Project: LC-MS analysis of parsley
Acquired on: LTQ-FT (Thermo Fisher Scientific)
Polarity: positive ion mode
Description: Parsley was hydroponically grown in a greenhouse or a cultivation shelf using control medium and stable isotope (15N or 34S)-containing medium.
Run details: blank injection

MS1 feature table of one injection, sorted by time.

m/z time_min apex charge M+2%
789.8578 51.94 6.3e3 - -
552.9141 52.05 8.4e3 - -
691.1398 52.12 8.3e3 - -
614.3608 52.12 7.5e3 - -
614.3369 52.20 1.3e4 - -
691.1259 52.20 1.1e4 - -
502.6417 52.20 7.6e3 - -
1382.2010 52.20 5.4e3 - -
394.9368 52.23 5.6e3 - -
358.3677 52.27 1.1e4 - -
394.9322 52.27 5.6e3 - -
614.3480 52.41 9.8e3 - -
691.1372 52.45 8.4e3 - -
552.9193 52.45 8.2e3 - -
502.6275 52.52 7.4e3 - -
614.3043 52.63 5.5e3 - -
502.6350 52.75 7.4e3 - -
691.0932 52.96 9.8e3 - -
614.3086 53.00 1.2e4 - -
1382.1934 53.04 6.2e3 - -
614.3165 53.18 1.1e4 - -
552.8843 53.18 9.1e3 - -
324.2068 53.29 1.2e4 - -
614.3240 53.33 1.3e4 - -
552.8931 53.33 1.2e4 - -
691.1119 53.33 1.1e4 - -
502.6314 53.33 7.8e3 - -
789.8376 53.33 6.6e3 - -
394.9271 53.33 5.5e3 - -
1105.7570 53.40 5.8e3 - -
502.6098 53.54 5.9e3 - -
614.2892 53.54 5.7e3 - -
614.2985 53.62 1.1e4 - -
552.8708 53.62 9.7e3 - -
394.9197 53.65 6.2e3 - -
614.3142 53.76 1.5e4 - -
1382.1434 53.76 6.3e3 - -
391.2839 53.76 5.9e3 - -
691.0910 53.84 9.9e3 - -
502.6166 53.84 6.5e3 - -
789.8400 53.91 6.5e3 - -
614.3330 53.95 8.7e3 - -
691.0972 54.02 1.1e4 - -
324.2068 54.05 1.2e4 - -
502.6180 54.05 7.0e3 - -
691.1170 54.16 8.7e3 - -
394.9227 54.16 6.5e3 - -
552.8867 54.24 1.3e4 - -
789.8264 54.24 6.9e3 - -
552.8935 54.31 1.1e4 - -
502.6321 54.35 6.4e3 - -
502.6246 54.45 6.4e3 - -
614.3307 54.60 1.3e4 - -
552.9001 54.60 1.1e4 - -
691.1186 54.60 1.1e4 - -
502.6367 54.60 7.2e3 - -
789.8469 54.60 6.4e3 - -
614.3422 54.63 8.7e3 - -
691.1320 54.63 7.8e3 - -
789.8642 54.67 5.7e3 - -
552.8711 54.78 1.3e4 - -
691.0831 54.85 1.1e4 - -
552.8780 54.85 9.7e3 - -
552.8630 54.89 1.0e4 - -
502.6042 54.89 6.2e3 - -
552.8825 54.92 1.2e4 - -
502.6207 54.92 7.9e3 - -
1105.7111 54.96 5.4e3 - -
552.8523 54.96 5.4e3 - -
614.2804 54.96 5.3e3 - -
552.8915 55.00 1.3e4 - -
789.8410 55.00 7.1e3 - -
614.3454 55.03 7.5e3 - -
614.3306 55.10 1.3e4 - -
552.8996 55.10 1.1e4 - -
502.6370 55.10 6.8e3 - -
614.3199 55.14 1.1e4 - -
614.3014 55.21 1.3e4 - -
552.8730 55.25 1.2e4 - -
691.0885 55.25 1.1e4 - -
502.6156 55.25 6.8e3 - -
324.2068 55.36 1.3e4 1 -
394.9195 55.36 6.2e3 - -
614.3086 55.39 1.3e4 - -
552.8775 55.39 1.1e4 - -
789.8134 55.39 6.8e3 - -
502.6168 55.39 6.6e3 - -
502.5968 55.47 7.7e3 - -
552.8520 55.50 1.0e4 - -
691.0630 55.50 9.9e3 - -
502.6039 55.54 6.9e3 - -
394.9050 55.54 5.9e3 - -
614.2897 55.58 1.3e4 - -
691.0768 55.58 1.0e4 - -
1382.0938 55.58 5.4e3 - -
552.8822 55.69 9.6e3 - -
502.6204 55.69 6.3e3 - -
614.2973 55.72 1.2e4 - -
358.3677 55.72 1.1e4 - -
502.6099 55.72 6.1e3 - -
552.8657 55.76 1.1e4 - -
552.8563 55.83 7.0e3 - -
1382.1043 55.83 6.0e3 - -
614.3093 55.90 1.4e4 - -
691.0958 55.90 1.2e4 - -
552.8810 55.90 1.1e4 - -
394.9191 55.90 6.0e3 - -
789.8004 55.94 6.9e3 - -
552.8724 56.01 1.0e4 - -
324.2068 56.05 1.2e4 - -
691.0839 56.05 1.0e4 - -
691.0586 56.12 9.5e3 - -
394.9082 56.24 5.8e3 - -
614.3123 56.28 1.2e4 - -
552.8832 56.28 1.0e4 - -
341.2502 56.28 5.3e3 - -
502.6202 56.35 6.6e3 - -
1382.1834 56.38 6.0e3 - -
552.8972 56.42 1.2e4 - -
691.1131 56.42 1.1e4 - -
502.6343 56.42 8.0e3 - -
789.8425 56.42 7.4e3 - -
394.9281 56.42 6.5e3 - -
614.3247 56.46 1.4e4 - -
614.3301 56.49 1.4e4 - -
324.2068 56.49 1.3e4 - -
614.3487 56.49 7.7e3 - -
552.9053 56.60 9.1e3 - -
789.8565 56.60 6.3e3 - -
552.9125 56.74 7.1e3 - -
219.1744 56.74 6.0e3 - -
614.3342 56.85 1.5e4 - -
324.2068 56.85 1.3e4 - -
691.1235 56.89 1.2e4 - -
502.6393 56.89 9.3e3 - -
1105.7714 56.89 5.6e3 - -
394.9315 56.93 6.6e3 - -
691.0996 57.00 1.1e4 - -
502.6209 57.00 8.2e3 - -
394.9201 57.00 6.1e3 - -
691.1308 57.11 9.9e3 - -
552.9088 57.11 9.7e3 - -
502.6452 57.11 6.4e3 - -
341.2504 57.25 5.7e3 - -
789.8116 57.29 7.3e3 - -
502.6134 57.29 7.3e3 - -
614.3159 57.36 1.4e4 - -
552.8865 57.36 1.2e4 - -
691.1050 57.36 1.2e4 - -
502.6258 57.36 7.7e3 - -
789.8301 57.36 6.6e3 - -
1105.7444 57.36 5.7e3 - -
1382.1628 57.40 6.4e3 - -
1105.7665 57.47 5.3e3 - -
614.3061 57.54 1.3e4 - -
552.8774 57.54 1.1e4 - -
502.6168 57.54 7.1e3 - -
1105.7263 57.54 6.2e3 - -
394.9131 57.54 5.7e3 - -
691.0944 57.58 1.2e4 - -
789.8273 57.76 6.5e3 - -
614.3357 57.80 1.4e4 - -
502.6398 57.80 8.7e3 - -
341.2502 57.80 5.5e3 - -
324.2068 57.83 1.2e4 1 -
789.8515 57.83 6.4e3 - -
394.9316 57.83 5.2e3 - -
394.9322 57.91 5.8e3 - -
691.1247 58.01 1.1e4 - -
1105.7702 58.01 5.9e3 - -
614.3144 58.09 1.2e4 - -
691.1003 58.09 9.4e3 - -
789.8378 58.16 7.0e3 - -
341.2503 58.16 5.4e3 - -
614.3236 58.20 1.5e4 - -
552.8918 58.20 1.3e4 - -
691.1112 58.20 1.2e4 - -
358.3677 58.20 9.8e3 - -
502.6314 58.20 8.9e3 - -
425.3044 58.23 5.4e3 - -
552.8983 58.34 1.2e4 - -
691.1212 58.34 1.2e4 - -
343.2661 58.38 5.3e3 - -
341.2504 58.42 7.1e3 - -
691.1323 58.45 1.2e4 - -
789.8614 58.52 6.7e3 - -
1382.2161 58.52 5.7e3 - -
552.9065 58.63 1.1e4 - -
614.3249 58.67 1.5e4 - -
552.8938 58.67 1.3e4 - -
1382.1933 58.71 6.1e3 - -
552.9226 58.82 1.3e4 - -
343.2661 58.85 5.8e3 - -
614.3141 58.89 9.6e3 - -
552.8831 58.89 8.8e3 - -
614.3035 58.89 7.0e3 - -
552.8732 58.89 5.9e3 - -
789.8332 58.92 7.7e3 - -
394.9323 59.00 6.0e3 - -
324.2068 59.07 1.2e4 1 -
691.1001 59.07 7.4e3 - -
614.3298 59.14 1.3e4 - -
552.8990 59.22 1.3e4 - -
691.1195 59.22 1.3e4 - -
502.6388 59.22 8.9e3 - -
789.8475 59.22 6.9e3 - -
614.3437 59.29 1.3e4 - -
552.9104 59.29 1.1e4 - -
691.1332 59.29 1.0e4 - -
502.6461 59.29 7.1e3 - -
614.3000 59.40 8.4e3 - -
691.0851 59.40 8.4e3 - -
552.8722 59.40 6.8e3 - -
502.6221 59.47 7.1e3 - -
614.3119 59.50 1.3e4 - -
691.0981 59.50 1.1e4 - -
552.8828 59.50 1.0e4 - -
789.8306 59.54 6.7e3 - -
1382.1680 59.54 6.4e3 - -
394.9229 59.54 6.2e3 - -
394.9328 59.58 5.4e3 - -
502.6261 59.61 8.1e3 - -
1105.7502 59.61 5.8e3 - -
614.3343 59.65 1.1e4 - -
552.9017 59.65 9.6e3 - -
691.1065 59.69 1.2e4 - -
552.8883 59.69 1.2e4 - -
324.2069 59.72 1.2e4 - -
343.2660 59.76 6.4e3 - -
614.2913 59.79 1.3e4 - -
552.8642 59.79 1.0e4 - -
789.8614 59.83 6.2e3 - -
341.2504 59.93 7.8e3 - -
394.9180 59.93 7.2e3 - -
552.8778 59.97 1.4e4 - -
502.6174 59.97 8.8e3 - -
789.8143 59.97 7.5e3 - -
614.2849 60.04 1.3e4 - -
552.8586 60.04 1.2e4 - -
691.0679 60.04 1.1e4 - -
502.5998 60.04 7.3e3 - -
614.2940 60.12 1.2e4 - -
341.2504 60.12 9.1e3 - -
789.7990 60.12 6.4e3 - -
502.6252 60.15 6.6e3 - -
394.9134 60.15 5.9e3 - -
614.3159 60.19 1.5e4 - -
552.8869 60.19 1.1e4 - -
789.8307 60.19 6.9e3 - -
691.0888 60.22 1.3e4 - -
343.2661 60.22 6.1e3 1 -
1105.7271 60.22 5.6e3 - -
327.2712 60.22 5.5e3 - -
614.3068 60.26 1.5e4 - -
691.0768 60.29 5.4e3 - -
552.8874 60.37 1.2e4 - -
502.6248 60.37 9.0e3 - -
614.2852 60.44 1.1e4 - -
691.0670 60.44 9.6e3 - -
552.8624 60.44 8.5e3 - -
614.2751 60.44 6.8e3 - -
394.9252 60.51 5.3e3 - -
614.2857 60.66 1.5e4 - -
691.0707 60.66 1.3e4 - -
552.8600 60.66 1.2e4 - -
502.6019 60.66 8.8e3 - -
394.9054 60.66 6.7e3 - -
1105.7166 60.77 5.9e3 - -
502.6243 60.80 6.3e3 - -
552.8513 60.84 6.6e3 - -
343.2661 60.84 6.0e3 - -
614.2962 60.87 1.4e4 - -
324.2069 60.87 1.3e4 - -
502.6078 60.87 8.2e3 - -
394.9080 60.87 6.6e3 - -
789.8001 60.95 7.1e3 - -
502.6200 60.98 7.8e3 - -
394.9145 60.98 6.1e3 - -
1382.1348 61.09 6.5e3 - -
789.8312 61.13 8.5e3 - -
552.8867 61.16 1.3e4 - -
343.2660 61.20 6.0e3 - -
460.7307 61.20 5.5e3 - -
327.2712 61.20 5.2e3 - -
614.3059 61.24 1.5e4 - -
691.0905 61.24 1.3e4 - -
552.8762 61.24 1.3e4 - -
789.8129 61.24 7.5e3 - -
394.9200 61.24 5.7e3 - -
691.1059 61.31 1.3e4 - -
502.6273 61.31 8.7e3 - -
425.3016 61.31 6.3e3 - -
614.3320 61.38 1.0e4 - -
691.1252 61.38 9.1e3 - -
614.3207 61.42 1.2e4 - -
394.9129 61.49 6.0e3 - -
614.3099 61.59 1.5e4 - -
552.8802 61.59 1.4e4 - -
502.6198 61.59 9.5e3 - -
789.8182 61.59 7.1e3 - -
394.9162 61.59 6.6e3 - -
1105.7291 61.59 5.5e3 - -
341.2504 61.74 9.4e3 1 -
614.3452 61.74 8.6e3 - -
552.9105 61.74 7.7e3 - -
691.1338 61.74 7.0e3 - -
552.8991 61.78 9.9e3 - -
502.6352 61.78 8.6e3 - -
343.2661 61.78 7.3e3 - -
394.9227 61.85 5.8e3 - -
327.2712 61.89 7.0e3 - -
691.1129 61.92 1.3e4 - -
789.8404 61.92 7.5e3 - -
1105.7596 61.92 5.8e3 - -
552.8881 61.96 1.4e4 - -
324.2068 61.96 1.2e4 1 -
341.2504 61.96 9.5e3 - -
691.0979 62.07 1.4e4 - -
502.6172 62.07 9.7e3 - -
394.9173 62.07 7.5e3 - -
394.9262 62.10 7.0e3 - -
614.2874 62.14 1.5e4 - -
552.8647 62.14 1.3e4 - -
502.6055 62.14 9.1e3 - -
789.7991 62.14 8.3e3 - -
394.9054 62.14 6.9e3 - -
460.7221 62.14 5.4e3 - -
691.0765 62.21 1.3e4 - -
343.2661 62.21 7.2e3 1 -
502.6158 62.25 6.5e3 - -
355.2296 62.32 5.5e3 - -
614.3331 62.36 1.1e4 - -
324.2068 62.39 1.3e4 - -
1105.7477 62.39 5.8e3 - -
614.3189 62.42 1.6e4 - -
244.1907 62.42 5.8e3 - -
226.1802 62.42 5.7e3 - -
394.9249 62.46 6.2e3 - -
552.8787 62.50 1.4e4 - -
614.2961 62.50 5.5e3 - -
502.6242 62.53 8.8e3 - -
502.6272 62.53 6.8e3 - -
552.8942 62.57 1.3e4 - -
343.2660 62.60 8.3e3 - -
394.9199 62.64 7.7e3 - -
368.5917 62.64 5.2e3 - -
394.9302 62.68 6.2e3 - -
614.3257 62.71 1.5e4 - -
691.1132 62.71 1.3e4 - -
394.9388 62.79 6.9e3 - -
789.8533 62.82 7.4e3 - -
327.2711 62.89 7.3e3 - -
614.3444 62.93 1.5e4 - -
502.6493 62.93 6.0e3 - -
691.1014 63.04 1.0e4 - -
358.3677 63.04 9.9e3 - -
614.3329 63.11 1.6e4 - -
552.9014 63.11 1.4e4 - -
502.6377 63.11 1.0e4 - -
394.9339 63.11 7.3e3 - -
425.3124 63.11 5.7e3 - -
691.1232 63.15 1.3e4 - -
324.2068 63.15 1.2e4 1 -
1382.1979 63.15 6.8e3 - -
1105.7732 63.15 5.9e3 - -
921.4841 63.15 5.3e3 - -
614.3223 63.22 7.3e3 - -
552.8931 63.22 6.4e3 - -
552.9087 63.26 1.2e4 - -
502.6571 63.30 6.7e3 - -
789.8744 63.30 5.6e3 - -
614.3574 63.34 1.2e4 - -
691.1493 63.34 1.1e4 - -
789.8815 63.34 6.3e3 - -
324.2069 63.37 1.2e4 - -
358.3677 63.45 8.8e3 - -
614.3482 63.48 1.3e4 - -
691.1390 63.48 1.1e4 - -
789.8657 63.52 7.8e3 - -
1382.2309 63.52 6.7e3 - -
394.9367 63.52 6.7e3 - -
1105.7961 63.52 5.8e3 - -
552.9147 63.56 1.2e4 - -
341.2504 63.59 1.1e4 - -
552.9074 63.63 1.3e4 - -
357.2453 63.63 5.7e3 - -
614.3154 63.66 1.2e4 - -
552.8850 63.66 9.9e3 - -
614.3586 63.70 1.5e4 - -
691.1505 63.70 1.3e4 - -
502.6605 63.70 7.8e3 - -
552.9242 63.77 1.2e4 - -
552.9140 63.77 9.2e3 - -
327.2712 63.77 8.1e3 - -
552.8858 63.81 7.8e3 - -
502.6242 63.81 6.1e3 - -
357.2453 63.84 5.3e3 - -
341.2504 63.99 1.1e4 1 -
327.2713 63.99 9.4e3 - -
502.6431 63.99 9.0e3 - -
